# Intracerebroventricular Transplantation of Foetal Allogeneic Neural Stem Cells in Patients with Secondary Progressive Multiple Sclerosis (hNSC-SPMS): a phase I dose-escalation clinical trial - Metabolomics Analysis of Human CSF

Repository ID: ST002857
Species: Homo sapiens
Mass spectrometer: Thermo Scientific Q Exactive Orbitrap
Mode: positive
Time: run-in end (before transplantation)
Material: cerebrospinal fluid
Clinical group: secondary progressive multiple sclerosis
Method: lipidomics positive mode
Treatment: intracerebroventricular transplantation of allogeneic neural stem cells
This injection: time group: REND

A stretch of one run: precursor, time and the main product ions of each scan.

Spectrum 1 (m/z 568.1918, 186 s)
          MZ    abundance
     275.039          999
     139.813          953
     381.857          934
     459.278          922
      70.416          906
     281.456          880
     102.838          804
     101.485          778
      71.413          775
      79.252          745

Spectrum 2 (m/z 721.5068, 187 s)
          MZ    abundance
      59.061          999
     543.362          701
     622.529          693
     138.922          582
     240.976          552
      55.927          476

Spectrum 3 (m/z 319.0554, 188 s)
          MZ    abundance
     282.438          999
      71.389          965
     119.602          921
     101.640          898
      93.158          872
     113.446          819
      66.308          801
     119.591          797
      62.848          789
      82.004          786
      73.281          756
      62.563          734
      62.360          726

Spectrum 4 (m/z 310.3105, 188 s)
          MZ    abundance
     257.209          999
     142.956          868
     260.138          837
     251.922          836
     269.880          823
     212.168          818
     151.004          811
     128.826          810
     280.345          792
     102.049          788
      69.098          774
     273.301          770
     160.882          768
      92.865          764

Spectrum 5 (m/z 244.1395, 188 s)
          MZ    abundance
     119.019          999
     161.066          877
     179.076          847
     137.029          676
     142.035          609
     160.046          348
     101.009          101
     184.081           74
     161.041           57
     179.051           56
     143.056           34
     124.025           29
     202.092           27
     101.950           25

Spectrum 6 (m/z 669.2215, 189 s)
          MZ    abundance
      59.061          999
     565.439          453
     348.112          404
     144.908          344

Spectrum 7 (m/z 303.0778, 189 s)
          MZ    abundance
     270.929          999
     261.034          919
      88.043          840
      64.998          757

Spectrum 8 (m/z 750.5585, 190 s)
          MZ    abundance
      88.113          999
     531.731          338
     596.389          338
     596.292          317
      76.970          262
      91.920          253
     108.981          243

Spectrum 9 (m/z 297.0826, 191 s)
          MZ    abundance
     283.030          999
     256.263          394
     281.051          301
      91.058          289
     225.042          200
     266.999          144
      73.048          110
     153.147           83
     125.003           81
      75.986           73

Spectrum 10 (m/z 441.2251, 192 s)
          MZ    abundance
     441.222          999
     171.655          513
     204.799          468
      69.798          452
     215.056          439
      56.435          424
      55.174          418
      73.680          397
      67.286          390

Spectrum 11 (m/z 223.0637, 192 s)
          MZ    abundance
     223.064          999
     207.032          101
     181.189           89
      78.070           85

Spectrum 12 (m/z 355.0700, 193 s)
          MZ    abundance
      91.058          999
     285.009          572
      73.048          233
     355.072          160
     214.948           93
     236.207           89

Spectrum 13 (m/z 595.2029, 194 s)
          MZ    abundance
      59.061          999
     364.252          919
     433.305          853
     172.820          789

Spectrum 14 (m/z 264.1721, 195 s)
          MZ    abundance
     162.067          999
     180.078          852
     120.020          670
     225.042          637
     119.019          519
     138.030          455
     179.076          450
     223.064          413
     162.043          353
     137.030          343
     161.066          315
     180.053          228
     227.021          101
     161.041           94

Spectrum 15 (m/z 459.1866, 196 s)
          MZ    abundance
     417.173          999
     399.167          837
     108.103          568
     223.081          562
      98.072          511
      53.942          449
      52.917          417

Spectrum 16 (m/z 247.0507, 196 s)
          MZ    abundance
     205.988          999
     104.993          586
     163.020          531
     121.994          473
     124.087          459
     140.004          407
     205.002          388
     121.017          251
     107.144          247
     164.015          244
     228.771          238
     143.110          231
     105.000          221
      54.050          207

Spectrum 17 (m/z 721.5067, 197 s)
          MZ    abundance
     378.164          999
     135.972          993
     324.228          965
     190.882          948
     325.955          938
     169.804          859
     330.719          854
     191.124          847
     178.818          799
      59.061          779

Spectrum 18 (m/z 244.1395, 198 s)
          MZ    abundance
     119.019          999
     161.066          823
     179.076          659
     137.029          649
     142.035          589
     160.045          266
     101.009          103
     161.040          101
     184.082           45
     179.052           43
     101.950           32
     124.024           31
     203.111           26
      82.999           24

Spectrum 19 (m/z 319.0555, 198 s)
          MZ    abundance
      87.051          999
      59.077          855
      82.076          833
     110.138          832
      82.088          813

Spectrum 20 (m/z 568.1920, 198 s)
          MZ    abundance
     319.882          999
     270.815          987
     363.938          896
     363.392          891
     277.284          861
     113.867          813
     203.005          807
      59.073          672

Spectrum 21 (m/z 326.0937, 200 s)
          MZ    abundance
     261.030          999
     297.799          173
     260.995          139
     320.768          139
      58.086          112

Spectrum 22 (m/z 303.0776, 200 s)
          MZ    abundance
     109.073          999
     111.748          985
     218.650          954
     291.762          934
     265.456          913
      81.201          824
     142.250          807
      69.957          795
      70.720          693

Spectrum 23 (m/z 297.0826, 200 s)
          MZ    abundance
     283.030          999
     256.264          536
      91.058          311
     281.052          263
     225.043          149
     267.000          146
     265.019          120
     148.128           86

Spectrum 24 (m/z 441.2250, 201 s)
          MZ    abundance
     441.223          999
     295.137          627
     356.893          499
     280.240          458
     337.345          456
     416.789          448
      69.941          436

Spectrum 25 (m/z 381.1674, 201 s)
          MZ    abundance
     381.165          999
     277.484          879
     256.178          844
     215.346          792
      87.418          775
      67.804          732
      78.100          720
      53.438          587

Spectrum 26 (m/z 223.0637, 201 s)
          MZ    abundance
     223.064          999
     207.033          219
     155.147          117
      91.058          112
      61.912           89

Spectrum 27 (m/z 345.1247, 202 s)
          MZ    abundance
     261.030          999
     285.297           71
     307.573           64
     231.470           54
      80.634           52
      60.235           43

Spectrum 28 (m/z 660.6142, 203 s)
          MZ    abundance
     171.015          999
      94.003          624
     379.188          613
     603.749          579
     105.090          528
      88.867          524
     137.044          469

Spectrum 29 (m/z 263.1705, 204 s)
          MZ    abundance
     161.066          999
     119.019          993
     179.076          859
     137.030          611
     161.040          276
     179.052          178
     101.009          101
     203.113           48
     143.056           41
     221.123           41
     160.045           28
     101.950           24
     137.972           21

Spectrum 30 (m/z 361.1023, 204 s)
          MZ    abundance
     277.010          999
     295.979          228
     132.134          200
     304.722          179
      56.954          160
      81.989          158

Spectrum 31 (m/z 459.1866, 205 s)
          MZ    abundance
     221.733          999
      92.434          951
     272.066          910
     190.335          904
     191.724          892
      68.288          828
      69.492          792
      53.630          755

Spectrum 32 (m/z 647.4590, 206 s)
          MZ    abundance
     647.457          999
     295.813          926
     125.005          834
      89.882          772

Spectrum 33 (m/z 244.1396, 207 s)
          MZ    abundance
     119.019          999
     179.076          811
     161.066          760
     137.030          662
     142.035          628
     160.045          278
     101.009           91
     161.041           82
     179.052           69
     184.082           54
     198.994           25
     145.117           22

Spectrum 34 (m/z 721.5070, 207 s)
          MZ    abundance
     315.180          999
     636.414          888
     578.829          859
      72.153          797
      87.421          632
      60.330          622
      71.535          619

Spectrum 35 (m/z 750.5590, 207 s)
          MZ    abundance
      88.113          999
     436.672          815
     242.895          692
     161.037          634

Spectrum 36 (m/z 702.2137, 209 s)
          MZ    abundance
      91.058          999
     355.072          891
     178.222          825
     587.881          797
      94.002          621
     175.894          597
     115.985          560

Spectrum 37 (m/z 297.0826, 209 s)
          MZ    abundance
     283.030          999
     256.264          514
     281.052          293
      91.058          143
     225.042          101
     266.999           99
     253.726           90
     201.892           90
     109.134           87
      93.078           85
     116.958           84

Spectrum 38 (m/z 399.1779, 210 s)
          MZ    abundance
     399.176          999
     214.969          221
      89.910          208
      59.045          172

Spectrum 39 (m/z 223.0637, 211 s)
          MZ    abundance
     223.063          999
     207.033          234
     107.889          114
     176.212          104

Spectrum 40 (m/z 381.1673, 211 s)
          MZ    abundance
     381.166          999
      96.909          977
     184.165          896
     195.085          821
     208.801          818
      77.986          810

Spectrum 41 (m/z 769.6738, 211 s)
          MZ    abundance
     451.654          999
     196.807          895
      54.069          835
      89.055          814

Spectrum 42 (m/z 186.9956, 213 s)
          MZ    abundance
     104.993          999
     140.004          343
     174.396          226
     171.580          194
      88.421          180
      68.617          170
      55.291          164
      52.232          158
      65.209          156

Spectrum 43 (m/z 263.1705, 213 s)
          MZ    abundance
     161.066          999
     119.019          783
     179.076          671
     137.030          582
     161.040          321
     179.051          179
     101.009          102
     203.113           59
     160.046           48
     254.997           25
     160.988           25
      60.911           23
     140.096           23
      53.955           20

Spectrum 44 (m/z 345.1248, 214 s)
          MZ    abundance
     261.030          999
     285.297          198
     284.296          145
     119.842          123
     142.982           94

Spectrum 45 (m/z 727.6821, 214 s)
          MZ    abundance
     171.014          999
     218.772          505
     422.125          486
     443.526          455
     374.886          433
     152.023          397
      66.019          385

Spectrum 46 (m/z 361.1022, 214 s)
          MZ    abundance
     277.008          999
     111.863          457
      63.046          395
     177.952          353

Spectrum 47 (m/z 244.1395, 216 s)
          MZ    abundance
     119.019          999
     161.066          773
     179.076          669
     142.035          587
     137.030          579
     160.045          286
     161.041           94
     101.009           82
     179.052           71
     184.082           46
     236.121           43
     101.003           42
     143.055           41
      54.894           37

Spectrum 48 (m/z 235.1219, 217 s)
          MZ    abundance
     139.835          999
     214.450          998
     122.452          832
      87.472          787
      52.526          777
      59.364          772
      51.812          766
      77.142          740
      50.632          739

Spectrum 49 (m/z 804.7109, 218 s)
          MZ    abundance
     251.907          999
     173.413          985
     179.555          968
      95.210          926
     167.083          919
      84.443          879

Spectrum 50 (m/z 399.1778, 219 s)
          MZ    abundance
     399.177          999
     173.090          351
     313.835          347
     136.059          268
      70.893          267

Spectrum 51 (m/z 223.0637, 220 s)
          MZ    abundance
     223.064          999
     207.033          214
     204.820          171
     149.824          155

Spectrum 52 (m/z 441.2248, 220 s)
          MZ    abundance
     441.222          999
     340.010          373
     180.205          360
     247.057          300

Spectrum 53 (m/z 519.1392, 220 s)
          MZ    abundance
     299.061          999
     328.823          768
     197.214          703
      79.996          554

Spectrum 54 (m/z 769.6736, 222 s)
          MZ    abundance
     350.258          999
     127.612          913
     653.311          908
     165.453          899
     124.126          847
      81.526          838
      71.274          772
      68.144          739

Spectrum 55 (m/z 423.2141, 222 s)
          MZ    abundance
     423.212          999
      79.982          862
     237.889          820
      52.921          619
      56.961          599

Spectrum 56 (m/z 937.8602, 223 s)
          MZ    abundance
     606.899          999
     528.256          855
     775.175          760
     851.249          745
     776.421          743
     294.861          703
     168.030          700
     916.773          700
     131.974          571
     140.903          560

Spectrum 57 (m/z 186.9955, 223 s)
          MZ    abundance
     104.992          999
      67.726          212
     116.163          164
      51.190          163
     101.280          162
      84.855          159
      68.187          157
      55.189          155
      58.469          148

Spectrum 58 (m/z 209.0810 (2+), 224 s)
          MZ    abundance
     135.080          999
     149.023          268
     167.055          152
     107.050           79

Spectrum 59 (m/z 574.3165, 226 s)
          MZ    abundance
     249.012          999
     119.543          851
      57.130          845

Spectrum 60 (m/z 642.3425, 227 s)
          MZ    abundance
      81.052          999
     512.355          985
     540.923          974
     305.035          956
     309.997          942
     207.052          897
     253.776          813
      68.994          769
      73.946          720

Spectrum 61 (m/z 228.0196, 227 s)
          MZ    abundance
     205.988          999
     205.005          404
     126.915          326
     225.242          292
     111.000          274
     104.992          268

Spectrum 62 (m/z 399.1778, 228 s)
          MZ    abundance
     399.175          999
     344.233          293
     350.725          281
      83.878          266

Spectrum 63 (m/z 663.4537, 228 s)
          MZ    abundance
     439.198          999
     402.139          868
     377.852          846
     465.736          802

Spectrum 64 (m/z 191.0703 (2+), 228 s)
          MZ    abundance
     149.023          999
     135.081          273
     167.055          124
     107.049           33
      73.798           26
     143.119           26
     167.035           23
     101.919           21
     113.722           21

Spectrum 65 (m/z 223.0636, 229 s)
          MZ    abundance
     223.063          999
     200.081          192
      86.084          148
      55.073          144
      53.063          121

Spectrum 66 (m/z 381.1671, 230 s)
          MZ    abundance
     381.166          999
      88.412          582
     123.759          561
     128.657          556
     126.419          555
     112.265          544
     209.110          541
     135.522          531
      91.424          481
      63.139          479
      91.743          478

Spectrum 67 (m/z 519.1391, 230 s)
          MZ    abundance
     299.063          999
     321.718          772
      71.385          766
      50.975          738
     168.385          731
      92.535          699
      57.170          661
      68.609          640
      78.798          637
      78.733          634

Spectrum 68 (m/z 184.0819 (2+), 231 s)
          MZ    abundance
     119.019          999
     142.035          620
     137.029          554
     160.045          108
     100.112          101
     149.595           83
     117.315           82
     195.632           76
      98.548           73
     112.738           70
      69.208           65
      56.055           64
      59.461           62

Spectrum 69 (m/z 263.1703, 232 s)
          MZ    abundance
     161.066          999
     179.076          879
     119.019          866
     137.030          566
     161.039          429
     179.052          250
     101.009           78
     184.988           68
     117.150           65
      66.926           63
      84.100           61

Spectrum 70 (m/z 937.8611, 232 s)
          MZ    abundance
     177.814          999
     210.898          995
     262.152          972
     220.263          903

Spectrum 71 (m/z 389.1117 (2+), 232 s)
          MZ    abundance
     225.042          999
     307.175          799
     158.234          788
     260.434          753
     120.090          732
      84.613          729
     101.661          715
      67.284          712
     120.236          704
      80.953          700
      62.601          693
      57.664          673
      76.679          658
      53.559          520

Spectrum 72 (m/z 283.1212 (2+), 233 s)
          MZ    abundance
     225.043          999
     223.063          653
     227.023           94
     273.988           62
     265.262           62
     301.058           58
      57.588           55
     133.622           53
      74.914           53
     111.582           49
      99.233           46
      83.610           46
      61.879           44
      66.021           43

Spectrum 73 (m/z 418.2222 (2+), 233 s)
          MZ    abundance
     191.107          999
     135.080          521
     209.117          487
     117.055          231
     161.096          144
     173.096          121
     198.697           75
      98.113           55
      57.272           46

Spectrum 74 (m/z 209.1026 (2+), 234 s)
          MZ    abundance
     135.080          999
     149.023          270
     167.055          130
     107.050           74

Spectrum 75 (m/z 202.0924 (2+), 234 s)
          MZ    abundance
     160.045          999
     178.056          658
     142.035          282
     102.092          150
     170.846           95
     131.368           87
     133.230           87
     144.526           83
      59.658           81
      83.672           73
      56.053           72

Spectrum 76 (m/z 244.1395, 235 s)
          MZ    abundance
     119.019          999
     161.066          734
     179.076          566
     137.029          560
     142.035          356
     160.045          252
     202.032           88
     129.171           87
     101.009           86
     229.159           82
     136.103           82
     110.901           71
      59.931           71
     138.057           70

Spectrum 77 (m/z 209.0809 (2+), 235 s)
          MZ    abundance
     135.081          999
     149.023          254
     167.056          118
     107.050           81

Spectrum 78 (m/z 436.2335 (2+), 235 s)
          MZ    abundance
     209.117          999
     135.081          288
     117.055           64
     150.947           26
     132.576           25
      70.039           24
     103.103           24
     187.848           23
      77.572           21
      63.131           21

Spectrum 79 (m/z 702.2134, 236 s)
          MZ    abundance
     323.671          999
     383.704          883
     202.057          869
      91.861          843
     213.163          801

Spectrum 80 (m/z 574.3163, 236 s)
          MZ    abundance
     556.421          999
     323.205          961
     209.770          901
     485.314          864
     370.342          854
     364.199          844
     218.223          755
      53.940          623

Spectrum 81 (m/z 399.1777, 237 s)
          MZ    abundance
     399.176          999
     212.931          283
     262.776          263
     383.711          254
     133.108          240
     162.176          222

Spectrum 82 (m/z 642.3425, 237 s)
          MZ    abundance
     537.728          999
     432.237          959
     271.119          873
      52.895          743
      51.915          735

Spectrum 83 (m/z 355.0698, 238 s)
          MZ    abundance
      91.058          999
     285.010          484
     185.812          215
     191.062          194
     168.982          193
     181.874          177
      52.962          165
     111.148          164
      87.992          163

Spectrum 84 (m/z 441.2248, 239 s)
          MZ    abundance
     441.222          999
     324.112          489
     160.064          478
      61.084          381

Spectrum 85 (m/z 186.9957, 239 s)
          MZ    abundance
     104.993          999
     155.148          235
      56.006          226
     110.998          221

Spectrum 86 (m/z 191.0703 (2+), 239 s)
          MZ    abundance
     149.023          999
     135.081          283
     167.055          114
     107.050           46
     121.029           37
     171.867           25
      77.561           23
     125.591           22
      79.623           21
     182.342           21
      62.733           20
      68.398           20

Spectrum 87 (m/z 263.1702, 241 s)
          MZ    abundance
     161.066          999
     119.019          945
     179.076          831
     137.029          624
     161.040          418
     179.052          183
     101.009          130
     160.046           82
     203.113           71
     119.933           54
     219.926           53
     130.875           51
      53.056           46

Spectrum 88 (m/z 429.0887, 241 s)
          MZ    abundance
      91.058          999
     241.117          563
     167.055          522
     286.200          518

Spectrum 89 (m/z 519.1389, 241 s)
          MZ    abundance
     299.062          999
     122.948          575
      75.097          558
      59.072          468

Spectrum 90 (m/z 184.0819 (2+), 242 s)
          MZ    abundance
     119.019          999
     137.029          939
     142.035          441
     160.046          192
     161.066          127
      86.097          115
     100.113          111
     179.050          104
     179.076           87
      92.898           73
     161.858           73
     152.591           69
      67.644           59
      67.648           57

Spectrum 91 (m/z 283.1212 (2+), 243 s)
          MZ    abundance
     225.043          999
     223.064          538
     227.022          154
     301.057           59
     175.560           56
     129.371           50
      56.576           47
      86.676           46
     115.600           45
      98.657           45
      97.792           42
      70.762           41
